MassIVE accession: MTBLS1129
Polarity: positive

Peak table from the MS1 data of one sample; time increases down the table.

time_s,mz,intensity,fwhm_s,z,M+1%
338,104.107,4.4e4,3,1,5
338,263.201,1.9e4,3,1,19
339,357.279,7.5e3,3,-,-
339,126.990,5.7e3,18,-,-
340,228.270,2.7e4,3,-,-
340,518.323,1.3e4,3,1,26
341,494.324,2.7e4,3,-,-
341,542.324,7.3e3,3,1,28
341,255.942,1.2e4,3,-,-
342,255.945,1.2e4,28,-,-
342,300.288,4.5e4,3,1,18
342,284.292,2.7e4,3,1,17
342,322.272,2.3e4,3,1,18
342,266.284,1.1e4,3,1,19
342,252.269,1.0e4,3,1,20
344,149.059,9.8e3,3,-,-
345,760.582,9.3e3,75,-,-
345,416.337,1.9e4,3,1,25
346,337.076,2.5e4,2,-,-
346,281.051,7.8e3,3,1,27
346,338.075,7.0e3,3,-,-
346,236.999,5.6e3,12,-,-
346,242.282,1.3e4,3,-,-
346,245.615,1.1e4,4,-,-
346,374.316,7.4e3,3,1,26
346,447.182,1.2e4,3,1,21
346,490.222,8.0e3,3,1,26
346,410.263,7.5e3,3,1,23
346,434.265,7.1e3,3,1,26
346,311.258,6.7e3,3,1,20
347,474.259,8.3e3,3,-,-
347,255.942,1.0e4,3,-,-
348,516.306,3.5e4,3,1,24
348,595.265,6.4e3,4,1,36
348,494.549,2.2e4,3,-,-
348,578.277,1.9e4,4,1,29
348,308.614,1.1e4,4,2,34
348,258.650,7.6e3,4,2,41
348,275.644,6.8e3,7,2,26
348,304.300,2.0e4,3,1,20
348,258.278,1.1e4,3,1,17
350,255.193,3.0e4,3,-,-
350,482.323,1.0e4,3,1,29
350,256.302,5.6e3,3,-,-
351,277.236,7.2e3,3,1,21
351,256.299,6.2e3,3,-,-
351,322.295,6.4e3,3,-,-
352,302.305,4.1e4,3,1,17
352,343.245,2.6e4,3,1,15
352,511.158,1.5e4,4,1,22
352,321.263,1.5e4,3,-,-
352,284.295,1.1e4,2,1,21
352,527.128,9.0e3,4,1,26
352,415.352,1.3e4,3,1,24
353,337.273,8.9e3,4,1,26
353,478.292,1.7e4,3,1,23
354,255.942,1.0e4,4,-,-
354,361.274,9.0e3,5,1,33
354,502.291,1.8e4,3,1,31
354,279.647,3.3e4,3,2,27
354,542.320,1.2e4,3,1,30
354,568.339,6.8e3,3,1,33
354,604.292,6.4e3,3,1,36
355,442.351,1.2e4,3,1,26
355,544.339,3.1e4,3,1,25
356,291.650,9.8e3,3,-,-
356,440.276,6.9e3,3,1,24
357,260.641,2.6e4,3,2,31
357,566.276,6.5e3,3,1,30
358,398.325,3.8e4,4,1,22
358,504.303,1.1e4,4,1,24
358,526.295,3.3e4,3,-,-
358,81.521,2.3e4,118,-,-
359,303.646,2.0e4,3,2,34
359,516.239,1.7e4,3,1,22
359,457.398,9.9e3,3,1,27
359,314.304,5.8e3,3,1,23
359,540.240,5.4e3,2,-,-
360,473.197,2.9e4,3,1,21
360,500.273,2.1e4,3,1,24
360,258.623,2.1e4,3,2,28
360,337.274,1.5e4,4,1,23
360,460.279,1.3e4,3,-,-
360,455.185,8.4e3,4,1,25
360,497.198,8.2e3,4,-,-
360,478.518,8.2e3,2,-,-
360,524.275,7.2e3,3,-,-
360,590.321,1.1e4,2,1,30
360,479.186,8.7e3,3,-,-
360,518.287,7.5e3,3,2,54
360,361.272,6.3e3,6,-,-
361,279.092,4.6e4,1,-,-
361,298.042,3.8e4,2,-,-
361,241.978,2.0e4,2,-,-
361,198.939,1.7e4,1,-,-
361,188.918,1.6e4,1,-,-
361,319.194,1.3e4,2,1,10
361,316.052,1.3e4,3,-,-
361,231.907,1.1e4,29,-,-
361,100.111,7.0e3,2,-,-
361,77.037,6.6e3,2,-,-
361,566.321,3.8e4,3,1,25
361,271.656,2.9e4,4,-,-
361,483.246,1.5e4,3,-,-
361,627.295,1.3e4,2,-,-
361,628.292,9.9e3,3,1,32
361,542.562,9.0e3,2,-,-
361,604.293,6.4e4,3,1,26
361,291.650,5.0e4,4,2,26
361,520.752,3.3e4,3,1,19
361,321.625,2.7e4,4,2,38
361,539.314,2.4e4,3,2,57
361,621.284,2.0e4,3,-,-
361,520.869,1.9e4,2,1,39
361,603.292,1.7e4,5,-,-
361,558.292,1.6e4,3,1,23
361,330.125,1.6e4,4,1,12
361,459.354,1.4e4,3,-,-
361,313.635,1.1e4,4,2,42
361,643.278,9.9e3,4,1,32
361,659.247,9.7e3,5,1,30
361,551.315,7.6e3,3,2,58
361,588.315,7.4e3,3,1,42
361,281.645,5.7e3,4,-,-
361,327.078,5.5e3,4,-,-
362,272.656,6.2e3,4,-,-
362,436.282,1.9e4,5,-,-
364,330.337,1.7e4,2,1,19
364,158.027,2.8e4,125,-,-
364,386.327,7.5e3,3,1,22
365,448.341,3.1e4,3,1,26
365,215.093,6.0e3,55,-,-
366,272.933,7.0e3,8,-,-
366,255.945,1.1e4,8,-,-
366,466.293,1.4e4,3,1,25
367,235.169,1.8e4,3,1,19
367,273.646,1.3e4,4,2,25
368,508.341,5.3e4,3,1,23
368,286.310,1.1e4,3,-,-
368,528.313,6.0e3,3,1,33
368,246.626,1.1e4,4,2,30
368,268.298,5.7e3,3,-,-
368,530.318,5.6e3,5,1,26
369,454.294,5.0e4,3,1,19
369,313.275,4.0e4,3,1,18
369,476.273,8.6e3,3,1,24
369,492.239,6.7e3,3,-,-
369,570.352,1.6e4,3,1,37
369,546.355,9.2e3,3,1,30
369,340.320,8.0e3,5,1,21
369,304.655,5.5e3,3,2,50
370,462.298,4.2e4,3,1,20
370,279.233,4.1e4,4,1,17
370,496.567,5.1e4,3,1,8
370,580.290,4.0e4,3,1,29
370,184.073,2.5e4,3,-,-
370,309.624,2.0e4,4,2,29
370,240.099,1.3e4,4,1,11
370,597.281,1.2e4,3,1,30
370,276.650,1.2e4,3,2,28
370,268.656,1.1e4,2,-,-
370,496.740,1.0e4,2,-,-
370,534.294,9.9e3,3,1,30
370,301.635,8.5e3,3,2,41
370,515.313,1.1e4,3,2,51
370,336.218,8.7e3,3,1,25
371,457.276,1.1e4,3,1,21
371,564.309,5.7e3,4,1,41
372,332.329,9.1e3,3,1,28
372,272.936,7.0e3,4,-,-
373,184.003,1.1e4,4,-,-
373,232.927,6.3e3,5,-,-
373,99.513,5.7e3,39,-,-
373,255.945,9.5e3,5,-,-
374,124.086,3.6e4,70,-,-
374,840.567,5.6e3,4,1,49
374,303.231,2.3e4,4,1,19
374,504.310,1.6e4,3,1,27
375,796.537,2.2e4,3,1,39
375,292.657,2.2e4,3,2,30
376,600.351,6.8e3,3,1,30
376,568.337,2.7e4,2,-,-
376,336.309,2.6e4,2,1,18
376,291.252,2.5e4,3,1,18
376,255.631,2.5e4,2,2,28
376,757.468,1.7e4,4,1,38
376,288.600,8.8e3,3,-,-
376,151.096,8.2e3,2,-,-
376,329.207,6.1e3,3,-,-
376,560.227,5.5e3,2,-,-
376,357.260,5.3e4,3,1,16
376,473.266,3.2e4,3,2,44
376,335.279,2.8e4,3,-,-
376,255.628,2.3e4,3,2,30
376,490.222,1.6e4,3,1,23
376,538.242,1.4e4,2,1,35
376,454.788,1.1e4,2,-,-
376,433.231,1.1e4,3,1,22
376,365.134,9.9e3,3,1,24
376,380.335,8.5e3,3,1,28
376,510.213,7.6e3,3,-,-
376,247.637,7.2e3,3,-,-
376,474.262,6.1e3,2,-,-
376,484.251,5.6e3,2,2,56
377,454.679,2.8e4,2,-,-
377,366.336,2.4e4,3,1,23
377,603.295,2.4e4,2,1,21
377,945.519,1.4e4,2,1,43
377,450.355,1.3e4,3,-,-
377,282.277,1.2e4,4,-,-
377,472.214,1.0e4,3,-,-
377,431.187,5.9e3,4,-,-
377,713.443,4.1e4,3,1,33
377,739.902,7.2e3,2,-,-
377,619.266,5.4e3,5,-,-
377,513.263,2.5e4,3,2,43
377,505.276,1.0e4,3,1,40
377,463.764,7.9e3,3,-,-
378,987.567,5.6e4,2,1,44
378,486.298,2.6e4,3,2,58
378,444.369,1.9e4,3,1,27
378,752.941,1.0e4,3,1,39
378,993.118,1.0e4,3,1,34
378,472.768,8.7e3,3,-,-
378,318.619,8.5e3,2,2,37
378,296.060,5.8e3,3,-,-
378,540.319,5.7e3,2,2,35
378,792.924,5.5e3,3,-,-
378,669.414,6.2e4,3,1,31
378,482.737,1.5e4,4,2,38
378,971.588,9.6e3,3,1,60
378,647.436,9.0e3,5,-,-
378,730.405,6.1e3,3,2,60
378,760.925,5.5e3,3,-,-
378,526.305,5.8e4,3,2,59
378,498.109,4.0e4,2,-,-
378,259.658,3.2e4,4,2,45
378,267.943,3.1e4,3,-,-
378,269.643,2.4e4,4,2,29
378,177.957,2.0e4,5,-,-
378,991.989,1.6e4,2,-,-
378,351.202,1.5e4,3,1,17
378,565.783,1.5e4,4,-,-
378,297.147,1.2e4,4,2,32
378,503.281,1.1e4,2,-,-
378,342.336,1.1e4,4,1,21
378,268.318,8.9e3,3,-,-
378,148.532,8.0e3,4,-,-
378,140.542,7.2e3,5,-,-
378,336.220,6.9e3,3,-,-
378,351.868,6.4e3,3,3,39
378,926.513,6.4e3,3,1,52
378,685.387,6.1e3,4,-,-
378,796.967,5.7e3,3,-,-
378,314.028,5.3e3,4,-,-
379,496.968,5.5e4,3,-,-
379,356.526,5.2e4,4,3,50
379,184.073,5.0e4,4,-,-
379,280.174,4.3e4,3,-,-
379,524.298,3.9e4,3,2,37
379,515.545,3.8e4,3,-,-
379,754.987,3.5e4,3,2,96
379,499.211,3.3e4,2,-,-
379,564.315,2.5e4,4,1,36
379,502.003,2.2e4,2,-,-
379,500.851,2.1e4,2,-,-
379,258.643,1.8e4,3,-,-
379,525.300,1.8e4,3,2,39
379,557.798,1.6e4,4,2,44
379,534.788,1.5e4,3,1,27
379,517.312,1.4e4,3,2,46
379,805.462,1.3e4,3,2,84
379,522.797,1.2e4,3,1,32
379,499.468,1.2e4,3,-,-
379,521.639,1.1e4,3,3,62
379,543.272,1.0e4,3,2,52
379,499.576,9.4e3,3,-,-
379,291.617,8.2e3,4,2,30
379,289.679,8.0e3,5,-,-
379,997.672,7.8e3,3,1,52
379,771.964,7.8e3,2,2,74
379,516.047,6.8e3,3,-,-
379,275.637,6.4e3,3,-,-
379,136.931,6.2e3,5,-,-
379,773.968,6.0e3,3,-,-
379,763.258,6.0e3,2,2,71
379,765.979,4.3e4,3,2,84
379,518.734,1.9e4,4,-,-
379,797.477,1.7e4,3,2,79
379,277.665,1.3e4,5,-,-
379,502.284,1.3e4,2,-,-
379,485.776,9.1e3,3,-,-
379,566.298,8.0e3,4,-,-
379,557.290,7.9e3,4,-,-
379,641.362,6.9e3,4,-,-
379,296.055,5.6e3,4,-,-
379,597.281,4.2e4,5,1,31
379,301.636,2.1e4,6,-,-
379,374.188,1.3e4,5,-,-
379,603.409,1.0e4,4,-,-
379,602.273,9.5e3,5,-,-
379,351.536,9.4e3,4,-,-
379,788.981,8.7e3,3,2,98
379,159.947,7.2e3,5,-,-
380,240.099,1.1e4,5,-,-
380,595.261,7.3e3,3,-,-
380,435.306,5.7e3,4,-,-
380,309.625,5.6e4,6,2,31
380,277.154,2.5e4,5,-,-
380,318.117,1.1e4,6,-,-
380,318.618,1.1e4,2,-,-
380,775.983,9.0e3,3,2,99
380,595.270,7.4e3,3,-,-
380,528.323,2.9e4,2,2,52
380,559.382,1.4e4,4,-,-
380,586.302,8.3e3,5,1,36
380,302.134,7.7e3,6,-,-
381,604.437,9.7e3,5,1,34
381,576.657,5.9e3,3,-,-
381,665.256,5.7e3,6,1,44
381,648.459,5.4e3,6,-,-
381,618.249,5.4e3,3,-,-
381,544.337,5.8e4,3,1,23
381,280.657,5.7e4,3,-,-
381,332.331,4.9e4,3,1,22
381,400.546,4.4e4,2,1,10
381,522.589,8.3e3,3,-,-
381,306.130,5.8e3,6,-,-
381,560.412,1.6e4,4,1,33
381,365.136,1.1e4,5,1,21
381,553.312,7.4e3,4,-,-
381,400.705,7.0e3,2,-,-
381,299.168,6.8e3,4,-,-
381,272.666,6.6e3,3,-,-
381,399.253,3.2e4,3,-,-
381,532.618,1.0e4,3,-,-
381,555.291,8.2e3,5,-,-
381,611.249,5.8e3,5,-,-
382,471.333,2.9e4,4,-,-
382,421.233,5.9e4,3,1,17
382,399.248,3.1e4,3,-,-
382,516.386,2.5e4,3,1,27
382,509.286,7.6e3,4,-,-
382,488.588,6.3e3,3,-,-
382,408.292,5.5e3,3,-,-
382,472.361,3.8e4,4,1,24
382,427.306,3.6e4,4,-,-
382,437.201,6.4e3,4,-,-
382,465.260,6.1e3,4,1,27
383,428.334,3.1e4,4,1,22
383,214.918,2.8e4,5,-,-
383,383.279,2.3e4,4,-,-
383,384.308,1.2e4,5,1,22
383,271.154,9.9e3,3,-,-
383,405.467,6.0e3,3,-,-
383,97.992,2.8e4,8,-,-
383,317.208,1.6e4,4,1,21
383,128.019,6.3e3,7,-,-
384,142.977,2.3e4,6,-,-
384,84.960,2.3e4,6,-,-
384,143.996,1.3e4,6,-,-
384,303.231,1.1e4,4,1,19
384,167.013,9.0e3,6,-,-
384,110.009,1.2e4,6,1,16
384,547.233,8.5e3,4,-,-
384,531.263,7.9e3,2,1,24
384,371.266,6.1e3,10,-,-
384,239.966,5.7e3,6,-,-
384,473.265,1.4e4,3,1,24
384,337.273,1.2e4,4,1,24
385,284.330,1.8e4,3,1,20
385,507.296,7.2e3,4,2,41
385,470.382,6.1e3,3,-,-
386,278.607,1.3e4,3,-,-
386,301.608,1.0e4,3,2,29
386,268.633,9.2e3,3,-,-
386,782.564,9.0e3,3,1,42
386,725.554,7.9e3,3,1,51
386,586.241,6.3e3,3,-,-
386,287.609,5.8e3,3,-,-
386,251.642,2.5e4,2,2,43
386,536.230,1.2e4,3,-,-
386,448.339,9.1e3,2,-,-
386,581.251,7.3e3,2,-,-
386,510.272,6.3e3,2,2,61
386,480.705,5.7e4,3,-,-
386,480.818,3.7e4,2,1,49
386,459.245,2.5e4,4,-,-
386,457.203,2.4e4,2,1,20
386,498.229,2.1e4,3,-,-
386,372.345,1.5e4,3,1,25
386,279.096,1.2e4,5,-,-
386,419.251,6.5e3,4,-,-
386,252.643,5.5e3,3,-,-
386,426.568,3.2e4,3,1,9
386,308.294,1.8e4,4,1,22
386,959.598,8.2e3,3,1,55
386,539.785,5.4e3,3,-,-
387,322.634,1.8e4,3,-,-
387,512.317,1.2e4,3,1,37
